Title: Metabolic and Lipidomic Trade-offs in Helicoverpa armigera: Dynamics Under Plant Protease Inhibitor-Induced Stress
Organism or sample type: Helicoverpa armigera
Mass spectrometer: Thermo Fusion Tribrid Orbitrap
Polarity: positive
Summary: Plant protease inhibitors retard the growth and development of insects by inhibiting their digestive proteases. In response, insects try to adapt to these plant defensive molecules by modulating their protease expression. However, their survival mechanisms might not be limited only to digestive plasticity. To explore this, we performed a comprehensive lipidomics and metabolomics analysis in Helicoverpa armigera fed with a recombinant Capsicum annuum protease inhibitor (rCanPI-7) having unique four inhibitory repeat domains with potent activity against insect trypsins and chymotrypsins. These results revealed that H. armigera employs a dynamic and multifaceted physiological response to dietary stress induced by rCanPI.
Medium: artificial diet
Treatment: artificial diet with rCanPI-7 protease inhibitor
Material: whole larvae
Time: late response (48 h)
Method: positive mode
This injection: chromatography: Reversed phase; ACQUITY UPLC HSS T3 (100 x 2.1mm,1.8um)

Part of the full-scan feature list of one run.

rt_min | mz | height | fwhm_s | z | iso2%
13.24 | 800.644 | 3.6e5 | 36 | - | -
13.24 | 647.501 | 2.7e5 | 12 | - | -
13.24 | 960.804 | 2.5e5 | 14 | - | -
13.24 | 650.645 | 2.4e5 | 14 | 1 | -
13.24 | 604.603 | 2.4e5 | 14 | 1 | -
13.24 | 784.640 | 2.2e5 | 19 | - | -
13.24 | 297.242 | 1.9e5 | 23 | - | -
13.24 | 677.548 | 1.8e5 | 8 | - | -
13.24 | 1057.677 | 1.5e5 | 16 | - | -
13.24 | 622.577 | 1.4e5 | 56 | - | -
13.24 | 923.732 | 1.4e5 | 23 | 1 | -
13.24 | 365.105 | 1.4e5 | 18 | - | -
13.24 | 577.367 | 1.3e5 | 50 | - | -
13.24 | 362.926 | 1.3e5 | 17 | - | -
13.24 | 682.488 | 1.3e5 | 34 | - | -
13.24 | 688.558 | 1.2e5 | 8 | - | -
13.24 | 725.623 | 1.1e5 | 12 | - | -
13.24 | 685.436 | 1.1e5 | 14 | - | -
13.24 | 608.561 | 1.0e5 | 8 | - | -
13.24 | 650.609 | 9.8e4 | 29 | - | -
13.24 | 722.528 | 9.7e4 | 16 | - | -
13.24 | 269.211 | 8.1e4 | 23 | - | -
13.24 | 716.523 | 6.1e4 | 36 | - | -
13.27 | 682.599 | 1.0e6 | 17 | 1 | -
13.27 | 703.563 | 3.4e5 | 12 | - | -
13.27 | 807.637 | 2.4e5 | 21 | - | -
13.27 | 293.211 | 1.8e5 | 67 | - | -
13.27 | 430.914 | 1.7e5 | 14 | - | -
13.27 | 339.345 | 1.7e5 | 65 | - | -
13.27 | 687.554 | 1.5e5 | 17 | - | -
13.27 | 646.613 | 1.4e5 | 14 | - | -
13.27 | 820.704 | 1.1e5 | 19 | - | -
13.27 | 284.331 | 1.0e5 | 81 | - | -
13.27 | 279.159 | 9.5e4 | 30 | - | -
13.27 | 353.232 | 9.3e4 | 41 | - | -
13.27 | 429.089 | 8.9e4 | 42 | - | -
13.27 | 566.889 | 8.3e4 | 10 | - | -
13.27 | 742.635 | 7.8e4 | 14 | - | -
13.27 | 768.672 | 6.8e4 | 14 | - | -
13.27 | 633.582 | 5.6e4 | 14 | - | -
13.30 | 885.716 | 1.0e6 | 16 | 1 | -
13.30 | 786.637 | 6.6e5 | 25 | - | -
13.30 | 835.601 | 4.8e5 | 8 | - | -
13.30 | 927.706 | 3.2e5 | 17 | 1 | -
13.30 | 666.640 | 3.0e5 | 17 | 1 | -
13.30 | 846.719 | 2.7e5 | 19 | 1 | -
13.30 | 680.620 | 2.5e5 | 10 | - | -
13.30 | 384.347 | 2.4e5 | 90 | - | -
13.30 | 788.661 | 2.3e5 | 14 | - | -
13.30 | 796.640 | 1.9e5 | 14 | - | -
13.30 | 738.661 | 1.9e5 | 10 | - | -
13.30 | 954.725 | 1.6e5 | 19 | - | -
13.30 | 953.721 | 1.6e5 | 19 | - | -
13.30 | 676.660 | 1.4e5 | 9 | - | -
13.30 | 851.675 | 1.2e5 | 16 | - | -
13.30 | 648.629 | 1.1e5 | 11 | - | -
13.30 | 707.492 | 9.5e4 | 10 | - | -
13.30 | 857.743 | 8.6e4 | 12 | - | -
13.30 | 876.802 | 8.5e4 | 21 | - | -
13.30 | 512.416 | 8.2e4 | 16 | - | -
13.30 | 540.447 | 7.9e4 | 60 | - | -
13.30 | 226.952 | 7.7e4 | 46 | - | -
13.34 | 879.745 | 5.9e5 | 13 | - | -
13.34 | 959.804 | 3.3e5 | 29 | - | -
13.34 | 708.615 | 3.2e5 | 15 | 1 | -
13.34 | 853.729 | 2.7e5 | 15 | 1 | -
13.34 | 877.690 | 2.5e5 | 21 | 1 | -
13.34 | 961.824 | 2.2e5 | 28 | 1 | -
13.37 | 808.703 | 3.4e5 | 15 | 1 | -
13.37 | 898.750 | 3.3e5 | 15 | 1 | -
13.37 | 814.717 | 1.5e5 | 9 | - | -
13.37 | 894.776 | 1.2e5 | 32 | 1 | -
13.37 | 782.667 | 1.1e5 | 11 | - | -
13.37 | 636.630 | 1.1e5 | 9 | - | -
13.37 | 511.830 | 1.0e5 | 25 | - | -
13.37 | 827.663 | 1.0e5 | 17 | - | -
13.37 | 919.509 | 9.4e4 | 17 | - | -
13.40 | 805.680 | 9.4e5 | 19 | 1 | 19
13.40 | 832.241 | 5.3e5 | 11 | 1 | 60
13.40 | 1032.673 | 2.4e5 | 9 | 1 | -
13.40 | 625.577 | 2.0e5 | 13 | 1 | -
13.40 | 663.533 | 2.0e5 | 9 | - | -
13.40 | 843.709 | 1.4e5 | 15 | - | -
13.40 | 670.598 | 1.4e5 | 15 | - | -
13.40 | 1038.633 | 1.1e5 | 9 | - | -
13.40 | 447.347 | 7.3e4 | 15 | - | -
13.43 | 668.620 | 8.2e5 | 11 | 1 | 6
13.43 | 715.547 | 7.5e5 | 17 | 1 | 15
13.43 | 333.300 | 2.0e5 | 80 | - | -
13.43 | 881.665 | 1.8e5 | 11 | 1 | -
13.43 | 1058.689 | 1.8e5 | 15 | 1 | -
13.43 | 705.518 | 1.5e5 | 17 | - | -
13.43 | 856.705 | 1.3e5 | 41 | 1 | -
13.43 | 772.275 | 1.3e5 | 11 | - | -
13.43 | 844.711 | 1.2e5 | 13 | - | -
13.43 | 391.284 | 1.2e5 | 76 | - | -
13.43 | 962.801 | 1.2e5 | 7 | 1 | -
13.43 | 773.276 | 1.0e5 | 13 | - | -
13.43 | 1063.644 | 9.5e4 | 9 | - | -
13.43 | 925.747 | 9.1e4 | 13 | - | -
13.46 | 802.671 | 6.1e5 | 11 | - | -
13.46 | 912.820 | 3.3e5 | 17 | - | -
13.46 | 839.675 | 2.9e5 | 23 | 1 | -
13.46 | 783.535 | 2.8e5 | 15 | 1 | -
13.46 | 920.792 | 2.4e5 | 19 | 1 | -
13.46 | 907.680 | 2.3e5 | 17 | 1 | -
13.46 | 673.575 | 1.9e5 | 11 | 1 | -
13.46 | 696.614 | 1.9e5 | 11 | - | -
13.46 | 911.806 | 1.8e5 | 22 | - | -
13.46 | 960.825 | 1.8e5 | 43 | - | -
13.46 | 728.634 | 1.0e5 | 9 | - | -
13.46 | 773.506 | 8.9e4 | 13 | - | -
13.46 | 823.722 | 8.0e4 | 22 | - | -
13.46 | 851.522 | 7.6e4 | 9 | - | -
13.46 | 923.810 | 6.5e4 | 17 | - | -
13.49 | 933.695 | 1.1e6 | 15 | 1 | -
13.49 | 882.721 | 7.4e5 | 15 | 1 | -
13.49 | 940.800 | 4.3e5 | 18 | - | -
13.49 | 926.781 | 2.2e5 | 18 | 1 | -
13.49 | 228.190 | 1.5e5 | 13 | - | -
13.49 | 985.710 | 1.3e5 | 11 | 1 | -
13.49 | 638.646 | 1.2e5 | 17 | - | -
13.49 | 1051.849 | 1.2e5 | 21 | - | -
13.49 | 953.794 | 1.2e5 | 13 | - | -
13.49 | 228.441 | 9.9e4 | 13 | - | -
13.49 | 228.194 | 9.6e4 | 11 | - | -
13.52 | 694.635 | 7.8e5 | 13 | 1 | -
13.52 | 912.698 | 1.5e5 | 11 | - | -
13.55 | 764.656 | 1.1e6 | 11 | 1 | 16
13.55 | 775.670 | 9.4e5 | 18 | 1 | -
13.55 | 689.570 | 4.2e5 | 11 | 1 | -
13.55 | 912.723 | 3.3e5 | 9 | - | -
13.55 | 829.680 | 2.7e5 | 18 | 1 | 30
13.55 | 858.756 | 2.2e5 | 15 | 1 | -
13.55 | 822.719 | 2.2e5 | 18 | - | -
13.55 | 652.624 | 1.9e5 | 7 | 1 | -
13.55 | 954.790 | 1.7e5 | 15 | - | -
13.55 | 772.681 | 1.7e5 | 9 | - | -
13.55 | 511.328 | 1.7e5 | 77 | - | -
13.55 | 812.678 | 1.7e5 | 15 | 1 | -
13.55 | 769.612 | 1.4e5 | 9 | - | -
13.55 | 615.499 | 1.3e5 | 9 | - | -
13.55 | 712.682 | 1.1e5 | 7 | - | -
13.55 | 938.782 | 9.0e4 | 11 | - | -
13.55 | 829.729 | 6.6e4 | 11 | - | -
13.58 | 710.630 | 5.9e5 | 13 | 1 | -
13.58 | 721.578 | 2.6e5 | 11 | 1 | -
13.58 | 610.577 | 2.2e5 | 18 | 1 | -
13.58 | 635.598 | 1.2e5 | 24 | - | -
13.58 | 833.744 | 9.3e4 | 15 | - | -
13.58 | 895.680 | 8.5e4 | 7 | - | -
13.58 | 512.416 | 8.2e4 | 31 | - | -
13.58 | 715.585 | 6.5e4 | 9 | - | -
13.58 | 743.635 | 5.6e4 | 11 | - | -
13.58 | 337.274 | 5.1e4 | 15 | - | -
13.61 | 879.706 | 1.0e6 | 15 | 1 | -
13.61 | 905.723 | 3.6e5 | 11 | 1 | -
13.61 | 736.646 | 3.4e5 | 13 | 1 | -
13.61 | 855.745 | 2.9e5 | 11 | 1 | -
13.61 | 636.592 | 2.5e5 | 9 | 1 | -
13.61 | 937.827 | 2.3e5 | 31 | - | -
13.61 | 810.719 | 2.1e5 | 16 | - | -
13.61 | 599.381 | 1.3e5 | 27 | - | -
13.61 | 445.288 | 1.2e5 | 20 | - | -
13.61 | 634.877 | 1.0e5 | 17 | - | -
13.61 | 498.902 | 9.4e4 | 36 | - | -
13.61 | 651.649 | 8.1e4 | 9 | - | -
13.61 | 748.623 | 7.8e4 | 9 | - | -
13.61 | 423.275 | 7.4e4 | 26 | - | -
13.61 | 556.442 | 7.0e4 | 20 | - | -
13.61 | 283.175 | 4.4e4 | 15 | - | -
13.64 | 848.735 | 7.6e5 | 24 | 1 | -
13.64 | 774.638 | 7.5e5 | 20 | 1 | -
13.64 | 485.290 | 1.5e5 | 78 | - | -
13.64 | 872.772 | 1.3e5 | 15 | - | -
13.64 | 854.693 | 1.2e5 | 24 | - | -
13.64 | 853.690 | 1.2e5 | 20 | - | -
13.64 | 420.885 | 6.4e4 | 15 | - | -
13.67 | 700.625 | 3.1e5 | 11 | 1 | -
13.67 | 939.761 | 3.1e5 | 9 | - | -
13.67 | 784.682 | 2.2e5 | 13 | 1 | -
13.67 | 809.652 | 1.9e5 | 24 | - | -
13.67 | 726.641 | 1.3e5 | 11 | 1 | -
13.67 | 992.807 | 8.2e4 | 13 | - | -
13.67 | 1028.887 | 6.7e4 | 11 | - | -
13.67 | 352.898 | 6.3e4 | 11 | - | -
13.67 | 401.262 | 6.2e4 | 16 | - | -
13.70 | 841.691 | 5.7e5 | 24 | 1 | -
13.70 | 791.637 | 4.7e5 | 24 | 1 | -
13.70 | 652.661 | 4.3e5 | 16 | 1 | -
13.70 | 845.724 | 3.5e5 | 15 | - | -
13.70 | 838.630 | 3.3e5 | 16 | 1 | -
13.70 | 906.261 | 3.3e5 | 9 | 1 | 59
13.70 | 810.698 | 2.9e5 | 15 | 1 | -
13.70 | 883.681 | 2.2e5 | 16 | 1 | -
13.70 | 832.703 | 2.1e5 | 20 | - | -
13.70 | 832.740 | 1.4e5 | 20 | - | -
13.70 | 847.294 | 1.2e5 | 9 | - | -
13.70 | 708.651 | 1.0e5 | 13 | - | -
13.70 | 839.695 | 5.3e4 | 7 | - | -
